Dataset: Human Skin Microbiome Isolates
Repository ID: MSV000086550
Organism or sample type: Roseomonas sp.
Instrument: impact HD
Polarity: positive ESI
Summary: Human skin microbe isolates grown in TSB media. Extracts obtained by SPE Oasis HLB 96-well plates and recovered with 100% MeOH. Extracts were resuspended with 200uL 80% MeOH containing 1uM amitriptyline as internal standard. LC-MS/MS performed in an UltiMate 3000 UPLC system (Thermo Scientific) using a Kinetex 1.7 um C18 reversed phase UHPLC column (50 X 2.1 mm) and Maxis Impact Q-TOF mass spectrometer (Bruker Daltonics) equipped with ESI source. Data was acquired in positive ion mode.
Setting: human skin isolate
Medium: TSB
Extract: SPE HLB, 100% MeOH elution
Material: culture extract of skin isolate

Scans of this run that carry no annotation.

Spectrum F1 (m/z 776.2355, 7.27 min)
167.033[10]
223.047[30]
225.025[15]
281.037[13]
284.997[29]
297.070[10]
299.049[49]
300.050[14]
341.007[10]
355.061[100]
356.061[42]
357.058[22]
359.020[41]
360.021[17]
361.018[11]
371.093[24]
372.093[11]
429.083[18]

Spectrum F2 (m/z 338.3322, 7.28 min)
69.034[36]
83.016[46]
83.053[38]
88.043[45]
95.054[100]
97.033[34]
97.071[36]
107.057[75]
135.089[34]
142.097[41]
149.108[56]
153.103[44]
184.156[37]
256.248[53]

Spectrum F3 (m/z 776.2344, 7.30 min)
223.046[27]
225.028[15]
281.036[9]
284.996[30]
299.049[54]
300.051[15]
301.047[12]
341.009[15]
355.061[100]
356.062[41]
357.057[26]
359.020[42]
360.022[17]
361.016[10]
371.091[30]
372.093[16]
429.083[19]
430.083[11]

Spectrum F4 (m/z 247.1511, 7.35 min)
70.030[3]
83.030[3]
98.029[4]
107.031[7]
120.053[11]
124.060[100]
125.062[7]
148.063[22]
154.051[5]
165.090[7]
189.093[2]

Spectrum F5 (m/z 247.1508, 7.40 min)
83.030[3]
98.031[4]
107.030[6]
120.054[5]
124.059[100]
125.063[8]
148.063[23]
154.051[2]
165.088[12]
172.088[2]

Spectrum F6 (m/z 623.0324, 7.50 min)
289.931[9]
290.915[5]
331.943[12]
351.951[8]
353.947[5]
373.957[4]
393.963[25]
395.961[4]
413.971[15]
415.966[13]
455.982[19]
457.979[8]
475.989[25]
477.985[40]
540.005[100]
541.006[9]
558.014[32]
623.032[80]

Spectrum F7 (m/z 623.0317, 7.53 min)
125.965[5]
287.933[5]
289.930[7]
331.944[13]
333.941[5]
351.951[9]
353.945[5]
393.963[27]
413.971[15]
415.965[13]
455.983[20]
457.979[7]
475.990[25]
477.985[41]
540.004[100]
541.008[8]
558.015[35]
623.032[86]

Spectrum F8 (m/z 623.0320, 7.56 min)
269.923[6]
287.934[5]
289.930[6]
290.914[5]
331.943[14]
351.951[10]
373.956[5]
393.963[23]
413.972[15]
415.968[14]
455.982[21]
457.978[8]
475.990[24]
477.985[38]
540.004[100]
541.007[10]
558.015[34]
623.032[82]

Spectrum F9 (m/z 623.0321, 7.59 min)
125.964[5]
269.923[5]
289.931[7]
290.915[5]
331.944[12]
351.951[9]
353.947[7]
393.963[24]
413.970[15]
415.966[15]
455.982[20]
457.978[6]
475.990[24]
477.985[40]
540.004[100]
541.006[10]
558.016[32]
623.031[83]

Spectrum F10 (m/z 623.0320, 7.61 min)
287.935[5]
289.931[8]
290.914[4]
291.927[5]
331.944[13]
351.951[9]
353.946[5]
393.964[24]
413.970[17]
415.966[15]
455.983[23]
457.980[7]
475.990[24]
477.985[37]
540.004[100]
541.005[8]
558.016[32]
623.031[78]

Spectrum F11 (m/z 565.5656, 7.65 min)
190.882[3]
281.283[10]
282.266[89]
283.268[25]
284.271[6]
299.293[26]
300.300[3]
309.318[13]
310.300[100]
311.302[20]
312.301[3]
327.325[16]
328.328[5]
563.376[2]
565.568[4]

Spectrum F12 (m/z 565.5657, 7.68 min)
123.013[4]
273.094[3]
281.287[20]
282.267[98]
283.270[18]
284.276[7]
299.294[21]
300.300[6]
309.317[25]
310.298[100]
311.303[32]
312.306[5]
327.325[23]

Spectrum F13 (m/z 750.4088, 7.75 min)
124.060[12]
198.955[3]
513.253[5]
569.317[3]
694.358[3]
695.355[3]
709.382[100]
710.387[56]
711.382[56]
712.382[25]
713.379[4]

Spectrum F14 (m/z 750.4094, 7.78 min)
124.060[11]
709.382[100]
710.385[48]
711.380[57]
712.382[22]
713.391[3]

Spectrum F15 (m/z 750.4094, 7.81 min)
124.060[7]
693.349[3]
709.382[100]
710.386[50]
711.382[58]
712.384[24]
713.382[4]

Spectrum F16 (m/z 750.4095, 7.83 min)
124.059[2]
693.352[2]
709.382[100]
710.385[56]
711.382[70]
712.387[22]
713.385[4]

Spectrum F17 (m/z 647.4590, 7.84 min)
120.938[2]
147.092[7]
189.142[3]
291.102[7]
347.166[21]
348.164[3]
385.218[4]
386.230[3]
403.232[3]
423.201[2]
441.288[22]
442.287[8]
591.397[3]
592.402[3]
608.416[6]
609.425[3]
645.461[2]
647.460[100]

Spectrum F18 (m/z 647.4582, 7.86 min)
115.057[2]
147.091[7]
161.108[2]
189.144[5]
291.103[10]
292.103[4]
347.167[22]
348.170[6]
385.224[7]
403.227[3]
441.288[22]
442.291[4]
591.398[4]
592.402[2]
608.419[11]
609.429[2]
645.551[2]
647.460[100]

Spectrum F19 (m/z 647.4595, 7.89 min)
105.039[2]
133.077[2]
147.093[8]
161.110[2]
189.144[5]
291.102[8]
347.168[19]
348.174[2]
385.228[4]
403.232[4]
441.287[23]
442.289[7]
524.481[2]
591.398[4]
608.422[13]
609.422[5]
645.550[2]
647.460[100]

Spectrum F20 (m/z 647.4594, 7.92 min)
147.091[4]
165.028[2]
184.867[2]
189.143[3]
235.036[2]
291.102[7]
347.166[16]
348.168[4]
385.222[4]
403.230[2]
441.285[16]
442.290[5]
591.394[3]
592.397[2]
608.420[6]
609.430[4]
645.550[3]
647.459[100]

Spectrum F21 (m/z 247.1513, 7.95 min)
83.027[6]
107.031[10]
120.053[8]
124.059[100]
125.063[8]
148.062[24]
154.051[6]
165.091[7]
189.091[2]

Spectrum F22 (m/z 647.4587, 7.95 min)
147.092[11]
148.096[3]
189.143[2]
235.032[2]
291.099[10]
329.159[3]
347.167[16]
348.169[5]
385.220[5]
403.235[3]
441.287[21]
442.289[6]
585.534[2]
591.394[5]
608.417[15]
609.429[4]
645.457[3]
647.460[100]

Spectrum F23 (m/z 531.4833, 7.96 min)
282.266[6]
307.103[9]
318.784[7]
363.166[7]
529.301[6]
529.367[7]
531.482[100]

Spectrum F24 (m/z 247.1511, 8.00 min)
83.030[3]
107.030[14]
120.053[2]
124.060[100]
125.063[9]
148.062[28]
154.048[4]
165.091[8]
189.094[2]

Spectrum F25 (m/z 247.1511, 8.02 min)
83.027[5]
103.025[3]
107.031[10]
120.052[4]
124.059[100]
125.063[6]
148.063[24]
154.049[4]
165.092[8]
189.092[2]

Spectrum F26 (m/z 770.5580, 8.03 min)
64.943[4]
194.981[4]
223.075[3]
283.250[100]
284.253[23]
311.284[94]
312.287[15]
340.309[38]
341.313[12]
368.345[27]
369.346[5]
380.308[5]
646.578[16]
647.574[6]
767.477[4]
768.477[4]
770.560[63]

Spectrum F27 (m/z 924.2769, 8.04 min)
223.046[17]
225.027[9]
281.038[10]
284.998[13]
297.069[11]
299.049[29]
341.009[9]
355.061[100]
356.062[32]
357.061[21]
359.020[43]
360.019[10]
371.093[36]
372.093[12]
373.086[10]
429.084[33]
430.084[17]
445.115[14]

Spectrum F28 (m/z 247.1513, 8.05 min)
65.999[2]
83.028[5]
107.032[4]
120.053[5]
124.060[100]
125.063[6]
148.063[16]
149.063[3]
154.051[3]
165.091[11]
189.092[2]

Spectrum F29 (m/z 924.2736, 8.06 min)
223.047[11]
281.039[10]
284.996[19]
299.049[45]
341.006[17]
355.061[100]
356.062[46]
357.058[19]
359.021[40]
360.019[15]
361.017[12]
371.091[36]
372.097[16]
373.081[14]
429.082[28]
430.082[20]
431.077[11]
445.111[20]

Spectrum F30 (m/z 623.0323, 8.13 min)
269.923[5]
287.935[5]
289.930[9]
290.915[6]
311.937[4]
331.944[12]
351.951[7]
393.963[22]
413.971[18]
415.967[12]
455.982[18]
457.981[6]
475.989[27]
477.984[35]
540.004[100]
541.010[9]
558.016[33]
623.031[77]

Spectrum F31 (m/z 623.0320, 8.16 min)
269.924[6]
289.930[7]
331.943[14]
351.952[13]
353.946[6]
373.956[6]
393.964[26]
413.971[19]
415.968[14]
455.982[24]
457.978[8]
475.988[26]
477.986[44]
540.004[100]
541.005[10]
558.015[36]
559.019[5]
623.031[85]

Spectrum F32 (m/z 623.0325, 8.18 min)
287.935[5]
289.932[7]
290.916[5]
331.944[13]
333.943[6]
351.952[9]
353.947[7]
393.965[25]
413.972[16]
415.967[14]
455.982[20]
457.976[8]
475.988[26]
477.985[44]
540.004[100]
541.004[9]
558.015[36]
623.031[85]

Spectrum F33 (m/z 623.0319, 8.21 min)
287.935[7]
289.931[9]
309.940[5]
331.943[14]
351.951[8]
353.947[6]
373.954[6]
393.963[25]
413.970[19]
415.964[14]
455.982[23]
457.979[6]
475.988[23]
477.985[39]
540.004[100]
541.006[8]
558.014[32]
623.031[85]

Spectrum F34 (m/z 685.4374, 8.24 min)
497.274[1]
685.437[100]

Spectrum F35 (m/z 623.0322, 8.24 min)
125.964[5]
289.933[8]
291.925[6]
329.946[6]
331.945[13]
351.949[10]
353.947[6]
393.965[23]
413.969[14]
415.965[13]
455.983[22]
457.980[8]
475.989[26]
477.983[41]
540.004[100]
541.007[9]
558.013[33]
623.031[80]

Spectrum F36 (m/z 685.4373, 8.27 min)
685.437[100]

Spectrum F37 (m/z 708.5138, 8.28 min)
383.133[2]
439.196[12]
440.199[8]
495.172[2]
495.262[87]
496.267[31]
497.264[4]
551.328[100]
552.333[38]
553.335[6]
607.391[89]
608.396[43]
609.401[8]
663.455[47]
664.457[26]
665.458[5]
705.387[3]

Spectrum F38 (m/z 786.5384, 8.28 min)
105.040[13]
122.070[18]
123.070[4]
124.060[100]
125.061[7]
439.200[3]
495.261[37]
496.267[10]
497.272[3]
551.329[45]
552.329[21]
553.329[3]
607.390[45]
608.395[20]
609.398[4]
663.452[34]
664.457[14]
665.461[5]

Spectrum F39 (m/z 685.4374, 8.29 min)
685.438[100]

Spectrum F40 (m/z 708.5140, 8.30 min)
439.199[17]
440.206[5]
495.264[84]
496.265[27]
497.261[5]
551.327[100]
552.329[41]
553.337[6]
607.390[85]
608.394[40]
609.396[9]
663.455[56]
664.458[26]
665.460[5]

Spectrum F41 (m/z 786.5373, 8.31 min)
105.040[14]
122.069[17]
124.014[3]
124.060[100]
125.061[7]
439.196[5]
495.263[42]
496.266[15]
497.269[3]
551.325[49]
552.332[16]
553.336[3]
607.391[45]
608.392[21]
609.400[6]
663.454[33]
664.456[16]
665.464[3]

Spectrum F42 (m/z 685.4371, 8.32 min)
685.437[100]

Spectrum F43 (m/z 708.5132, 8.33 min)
383.134[2]
439.200[14]
440.200[5]
495.263[95]
496.266[31]
497.270[6]
551.327[100]
552.330[35]
553.336[8]
607.391[81]
608.396[35]
609.392[7]
663.456[48]
664.458[28]
665.464[8]

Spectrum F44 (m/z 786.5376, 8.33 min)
105.040[14]
122.069[11]
123.067[3]
124.060[100]
125.063[8]
439.197[6]
440.196[2]
495.263[43]
496.268[13]
551.326[46]
552.330[17]
553.333[3]
607.390[39]
608.396[21]
609.392[4]
663.454[28]
664.460[12]
665.462[3]

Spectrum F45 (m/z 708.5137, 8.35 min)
383.130[3]
439.198[21]
440.200[4]
495.263[88]
496.266[23]
497.269[6]
551.326[100]
552.331[37]
553.333[9]
607.391[72]
608.394[41]
609.399[6]
663.454[48]
664.458[27]
665.460[7]

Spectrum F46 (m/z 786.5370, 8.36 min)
105.041[11]
122.069[15]
123.066[2]
124.060[100]
125.063[5]
439.200[5]
495.263[34]
496.268[13]
497.268[4]
551.327[40]
552.334[15]
553.334[4]
607.392[39]
608.391[20]
609.394[3]
663.454[26]
664.460[13]
665.461[2]

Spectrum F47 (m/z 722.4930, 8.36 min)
439.198[2]
495.262[13]
496.267[4]
551.327[13]
552.330[5]
607.391[11]
608.394[5]
663.454[5]
664.459[3]
685.437[100]
686.441[35]
687.443[2]

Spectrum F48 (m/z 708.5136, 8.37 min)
383.135[2]
439.199[23]
440.201[5]
495.263[89]
496.266[36]
497.271[3]
551.327[100]
552.328[33]
553.333[8]
607.391[82]
608.394[39]
609.394[6]
663.455[56]
664.458[28]
665.461[5]

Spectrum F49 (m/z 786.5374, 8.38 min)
105.040[11]
122.069[14]
124.011[2]
124.060[100]
125.061[9]
439.203[7]
495.263[34]
496.266[15]
497.270[2]
551.327[43]
552.331[19]
553.335[3]
607.391[43]
608.394[18]
609.396[4]
663.454[27]
664.457[14]
665.460[4]

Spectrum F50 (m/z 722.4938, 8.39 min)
439.200[3]
495.264[13]
496.264[5]
551.327[13]
552.332[5]
607.390[11]
608.394[5]
663.456[7]
664.459[4]
685.438[100]
686.440[34]
687.444[2]

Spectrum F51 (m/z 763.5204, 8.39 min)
101.041[100]
102.040[5]
102.098[31]
439.200[7]
495.261[33]
496.267[11]
551.325[43]
552.330[12]
553.335[8]
607.392[34]
608.389[10]
608.430[6]
609.403[5]
663.449[19]
664.456[8]

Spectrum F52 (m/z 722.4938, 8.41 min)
439.199[3]
495.263[15]
496.266[5]
551.327[15]
552.328[7]
607.391[12]
608.395[6]
663.454[7]
664.457[4]
685.437[100]
686.441[34]
687.442[2]

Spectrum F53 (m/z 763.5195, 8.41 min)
101.040[100]
102.044[5]
102.100[13]
439.195[6]
495.259[32]
496.267[7]
551.325[33]
552.329[4]
607.392[28]
608.392[8]
663.454[16]
664.323[8]
664.458[10]
666.321[4]

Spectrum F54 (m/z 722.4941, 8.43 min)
439.199[3]
495.264[14]
496.268[5]
551.326[15]
552.330[5]
607.391[12]
608.395[5]
663.453[6]
664.459[3]
685.437[100]
686.441[32]
687.445[3]

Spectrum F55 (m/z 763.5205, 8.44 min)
101.041[100]
102.044[9]
102.098[32]
439.194[6]
495.264[26]
497.263[4]
551.332[33]
552.328[10]
607.389[23]
608.391[15]
663.453[20]
664.312[4]
664.456[7]

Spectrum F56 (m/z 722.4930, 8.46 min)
439.199[2]
495.261[11]
496.266[3]
551.325[10]
552.329[3]
607.391[8]
608.396[3]
663.455[5]
664.457[2]
685.437[100]
686.440[34]
687.444[2]

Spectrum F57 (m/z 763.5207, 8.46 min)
101.040[100]
102.043[8]
102.098[13]
439.202[5]
495.262[14]
496.259[6]
551.323[19]
552.330[7]
607.388[16]
608.393[9]
663.451[7]
664.464[8]

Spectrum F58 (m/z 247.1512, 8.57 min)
83.027[5]
107.031[10]
124.060[100]
125.062[4]
148.063[24]
149.063[3]
165.091[11]

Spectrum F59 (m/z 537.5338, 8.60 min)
254.232[2]
256.248[3]
281.282[15]
282.266[100]
283.269[26]
284.278[3]
299.292[17]
300.299[3]
311.283[4]

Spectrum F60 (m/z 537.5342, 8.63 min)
256.249[3]
281.281[15]
282.266[100]
283.269[23]
284.275[2]
299.293[16]
300.297[3]

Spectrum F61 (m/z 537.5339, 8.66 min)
281.281[15]
282.266[100]
283.269[25]
284.272[2]
299.294[15]
300.295[3]

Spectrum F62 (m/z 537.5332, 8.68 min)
281.282[14]
282.266[100]
283.269[24]
284.273[2]
299.293[16]
300.296[5]

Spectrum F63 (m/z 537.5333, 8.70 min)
158.941[3]
254.230[2]
281.282[13]
282.266[100]
283.269[24]
284.276[3]
299.293[13]
300.295[3]
311.285[2]

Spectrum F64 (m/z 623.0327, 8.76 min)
287.932[9]
289.930[7]
311.937[6]
331.947[14]
351.952[11]
353.948[8]
393.963[26]
395.961[8]
413.967[17]
415.964[10]
455.980[18]
457.976[9]
475.989[25]
477.985[38]
540.005[100]
541.005[12]
558.016[38]
623.034[84]

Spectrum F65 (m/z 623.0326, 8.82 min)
289.930[11]
291.922[6]
331.945[15]
332.929[6]
351.951[8]
393.963[26]
411.976[6]
413.970[21]
415.965[18]
416.951[5]
455.982[19]
457.978[10]
475.990[26]
477.985[47]
540.004[100]
541.005[12]
558.016[40]
623.033[93]

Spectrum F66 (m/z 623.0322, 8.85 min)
289.927[5]
290.917[5]
331.945[16]
349.957[5]
351.949[9]
353.947[5]
373.957[6]
393.963[16]
413.971[13]
415.968[15]
455.984[17]
457.978[5]
475.990[16]
477.986[36]
540.004[100]
541.013[8]
558.016[27]
623.031[85]

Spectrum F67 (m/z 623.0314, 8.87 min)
245.921[5]
289.932[8]
309.938[4]
331.940[10]
351.952[9]
353.951[5]
393.964[22]
395.959[5]
413.973[9]
415.964[14]
455.982[16]
457.978[5]
475.989[17]
477.985[31]
540.003[100]
541.010[7]
558.016[34]
623.031[67]

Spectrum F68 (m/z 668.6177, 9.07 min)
90.945[8]
115.058[59]
116.042[16]
226.934[8]
283.251[82]
284.249[17]
311.282[100]
312.287[21]
349.271[5]
350.267[13]
351.294[18]
352.275[11]
352.306[10]
369.303[17]
370.294[5]
497.266[6]
665.547[9]
668.624[27]

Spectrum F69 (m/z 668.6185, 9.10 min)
90.944[10]
115.057[84]
116.043[12]
116.060[11]
226.932[12]
283.249[85]
284.254[28]
311.283[100]
312.285[27]
333.278[11]
349.270[11]
350.257[14]
351.289[38]
352.278[23]
367.284[13]
369.302[12]
665.548[13]
668.617[31]

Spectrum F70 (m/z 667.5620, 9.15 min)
115.058[100]
116.041[15]
158.940[19]
159.057[12]
226.932[17]
283.248[45]
284.255[23]
311.284[50]
312.290[17]
333.278[11]
350.264[15]
351.292[31]
352.280[19]
367.287[15]
369.300[24]
423.184[11]
665.553[21]
667.561[38]

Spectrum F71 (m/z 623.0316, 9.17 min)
269.923[5]
289.929[7]
291.924[5]
331.944[12]
351.951[10]
353.947[5]
393.964[16]
395.961[5]
413.970[15]
415.966[14]
455.982[19]
457.977[6]
475.987[21]
477.986[37]
540.004[100]
541.008[9]
558.016[31]
623.032[82]

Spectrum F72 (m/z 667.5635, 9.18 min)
70.030[12]
115.058[100]
116.041[20]
133.074[14]
159.054[16]
226.936[14]
283.249[59]
311.283[55]
312.286[14]
333.280[11]
349.275[19]
350.266[12]
351.289[33]
352.276[25]
367.286[16]
369.300[27]
665.553[16]
667.563[27]

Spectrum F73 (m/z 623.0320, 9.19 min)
247.917[4]
269.924[5]
289.931[6]
331.944[11]
333.940[4]
351.951[10]
353.946[7]
393.964[22]
413.970[11]
415.966[15]
455.984[26]
457.975[6]
475.989[21]
477.984[41]
540.003[100]
541.008[9]
558.017[31]
623.032[93]

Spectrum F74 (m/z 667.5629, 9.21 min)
115.058[100]
116.043[13]
133.071[9]
158.942[8]
159.054[8]
184.871[10]
226.936[19]
283.251[29]
284.252[11]
311.284[42]
349.275[29]
350.264[16]
351.292[40]
352.275[25]
367.288[16]
369.302[24]
665.550[18]
667.559[27]
